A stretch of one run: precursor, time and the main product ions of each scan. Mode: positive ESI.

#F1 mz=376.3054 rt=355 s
107.048, 4
109.100, 2
117.075, 3
123.044, 100
124.051, 3
137.058, 3
145.065, 3
149.059, 6
163.076, 19
175.146, 3
177.094, 3
203.113, 3
303.197, 7
304.202, 3

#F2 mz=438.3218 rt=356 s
109.098, 2
155.010, 10
266.284, 100
267.288, 22
284.294, 21
285.297, 6
311.259, 4
364.262, 4
420.281, 3

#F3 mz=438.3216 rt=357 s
155.009, 5
266.285, 100
267.290, 18
268.297, 4
284.296, 23
285.296, 6
364.268, 3
420.289, 4

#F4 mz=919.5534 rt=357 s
134.983, 25
149.063, 4
155.014, 13
173.020, 4
209.019, 6
229.046, 6
334.169, 4
337.273, 26
359.262, 7
438.296, 8
469.290, 5
471.249, 100
472.253, 29
487.209, 7

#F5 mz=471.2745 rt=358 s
95.082, 7
98.982, 35
105.069, 8
109.099, 12
134.982, 55
135.118, 9
155.011, 100
156.017, 6
161.132, 10
173.021, 8
175.149, 7
209.016, 8
337.276, 73
338.273, 11

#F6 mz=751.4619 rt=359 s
149.130, 15
243.080, 15
283.153, 41
307.225, 17
308.087, 26
386.108, 14
471.237, 16
491.198, 18
491.260, 100
492.263, 28
501.181, 16
501.229, 40
571.367, 14
749.489, 15

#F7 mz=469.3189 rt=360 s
95.087, 12
98.984, 58
107.087, 12
134.981, 24
145.103, 15
147.115, 13
155.010, 100
161.132, 10
163.148, 10
201.168, 14
205.158, 15
327.290, 39
328.292, 22
337.275, 75

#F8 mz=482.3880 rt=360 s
104.106, 82
119.087, 9
120.091, 8
125.001, 26
149.100, 8
151.981, 6
161.124, 8
165.090, 41
171.030, 7
184.074, 100
205.119, 7
245.153, 9
308.302, 6
345.198, 9

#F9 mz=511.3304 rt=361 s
97.099, 4
98.984, 15
121.100, 4
135.120, 10
155.011, 18
163.145, 4
173.022, 6
248.237, 4
256.263, 6
285.079, 3
339.289, 100
340.294, 25
349.171, 4
367.182, 4

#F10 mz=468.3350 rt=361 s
95.087, 16
98.984, 31
134.982, 14
149.096, 20
149.130, 18
155.009, 16
189.127, 33
189.164, 16
193.163, 14
201.162, 23
205.161, 30
215.184, 13
327.288, 100
328.295, 18

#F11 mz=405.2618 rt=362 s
95.081, 3
109.104, 4
113.000, 100
146.107, 3
147.122, 3
149.128, 4
169.026, 83
170.030, 3
244.096, 3
321.214, 3
339.219, 11
403.285, 4

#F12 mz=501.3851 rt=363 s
145.100, 19
191.111, 23
202.944, 21
204.977, 100
222.988, 21
224.982, 46
228.982, 37
240.958, 22
242.991, 19
261.005, 22
423.194, 19
443.255, 31
469.367, 25
499.378, 65

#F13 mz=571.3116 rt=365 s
112.075, 36
192.102, 70
201.056, 84
225.054, 46
251.071, 31
310.143, 54
336.162, 51
338.139, 44
345.113, 29
373.109, 79
401.103, 65
458.196, 47
486.192, 100
487.203, 34

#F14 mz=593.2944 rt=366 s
180.101, 55
181.107, 7
286.139, 2
299.141, 5
301.155, 100
302.160, 21
303.159, 2
308.126, 64
309.131, 9
310.134, 3
326.138, 3
368.287, 3
466.233, 5
591.395, 3

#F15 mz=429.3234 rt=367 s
95.085, 26
113.000, 34
165.126, 24
169.028, 51
173.097, 20
183.119, 21
185.132, 33
229.160, 30
267.174, 32
295.211, 20
315.232, 22
393.281, 45
394.284, 21
411.289, 100

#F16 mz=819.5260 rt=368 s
133.108, 21
311.193, 23
351.210, 27
491.259, 100
492.265, 34
507.255, 31
569.250, 23
569.297, 43
640.442, 20
641.451, 23
655.420, 19
816.454, 35
816.630, 25
817.482, 95

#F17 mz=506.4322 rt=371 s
104.107, 100
105.111, 4
132.102, 32
133.105, 2

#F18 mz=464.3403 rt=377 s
98.099, 4
98.986, 7
109.099, 4
138.130, 4
149.096, 5
155.010, 7
292.299, 100
293.303, 32
294.308, 4
310.311, 42
311.315, 8
390.281, 8
391.282, 4
446.303, 4

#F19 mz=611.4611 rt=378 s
111.117, 4
145.098, 5
163.117, 4
317.210, 100
318.180, 9
318.212, 28
319.220, 4
320.260, 23
335.198, 4
369.192, 8
372.915, 4

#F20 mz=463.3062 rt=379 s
93.068, 8
95.085, 16
98.984, 15
109.100, 15
121.100, 9
127.013, 10
135.116, 8
155.011, 15
204.977, 13
263.240, 8
292.299, 30
310.320, 7
337.274, 100
338.278, 22

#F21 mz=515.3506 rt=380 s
119.085, 100
139.105, 55
169.106, 61
173.130, 64
191.033, 56
203.016, 80
222.190, 50
238.171, 56
241.149, 76
340.293, 56
355.142, 60
367.181, 50
491.253, 57
513.366, 62

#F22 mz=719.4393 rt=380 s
121.102, 12
127.042, 10
129.058, 9
259.211, 21
335.258, 23
441.174, 100
442.185, 18
491.262, 32
492.264, 15
519.294, 87
520.299, 32
521.299, 8
557.337, 13
717.381, 32

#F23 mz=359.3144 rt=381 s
93.069, 26
95.084, 42
107.085, 100
109.101, 47
121.100, 95
133.102, 33
135.116, 99
147.117, 34
149.132, 77
159.118, 23
163.149, 36
175.148, 27
189.163, 31
227.178, 23

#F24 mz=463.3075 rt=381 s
95.086, 8
98.984, 15
109.099, 9
127.015, 10
133.101, 5
147.117, 4
155.011, 15
161.131, 5
183.043, 12
201.051, 7
245.226, 4
263.236, 7
337.275, 100
338.277, 20

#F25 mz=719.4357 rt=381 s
223.094, 4
243.087, 5
249.107, 7
251.125, 5
259.204, 5
281.177, 6
441.174, 65
442.177, 16
467.191, 7
491.263, 35
492.264, 12
519.294, 42
520.299, 9
717.381, 100

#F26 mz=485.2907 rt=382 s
95.083, 9
109.099, 7
119.082, 5
121.100, 5
123.118, 5
133.102, 6
135.116, 5
147.117, 7
148.997, 100
163.147, 6
223.031, 9
337.274, 73
338.278, 23
377.263, 8

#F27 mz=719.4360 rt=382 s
249.112, 11
251.128, 3
307.223, 3
441.173, 14
442.181, 5
467.187, 9
469.203, 5
491.208, 3
491.263, 32
492.265, 10
493.268, 3
519.294, 9
520.290, 4
717.380, 100

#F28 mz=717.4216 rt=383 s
149.131, 6
163.112, 6
249.109, 31
250.109, 7
251.129, 13
307.227, 8
308.232, 6
441.172, 25
467.187, 23
469.208, 13
491.266, 100
492.269, 22
493.268, 5
519.291, 12

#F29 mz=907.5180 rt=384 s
149.001, 21
183.044, 56
293.208, 17
337.271, 100
359.298, 15
447.311, 28
485.270, 65
486.268, 45
507.220, 18
507.250, 27
629.235, 20
681.334, 28
682.362, 20
905.451, 25

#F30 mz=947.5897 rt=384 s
148.997, 31
223.030, 2
337.273, 22
338.272, 4
359.256, 6
485.181, 2
485.265, 100
486.192, 2
486.270, 27
487.271, 2
501.226, 2
515.332, 2

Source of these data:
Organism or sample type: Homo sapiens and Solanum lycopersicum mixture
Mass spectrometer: maXis
Preparation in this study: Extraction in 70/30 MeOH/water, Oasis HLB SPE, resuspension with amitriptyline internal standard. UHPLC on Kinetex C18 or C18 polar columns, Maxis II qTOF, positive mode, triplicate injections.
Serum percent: 0
Material: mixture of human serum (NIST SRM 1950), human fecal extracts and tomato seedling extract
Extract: 70/30 methanol/water, SPE Oasis HLB
Study: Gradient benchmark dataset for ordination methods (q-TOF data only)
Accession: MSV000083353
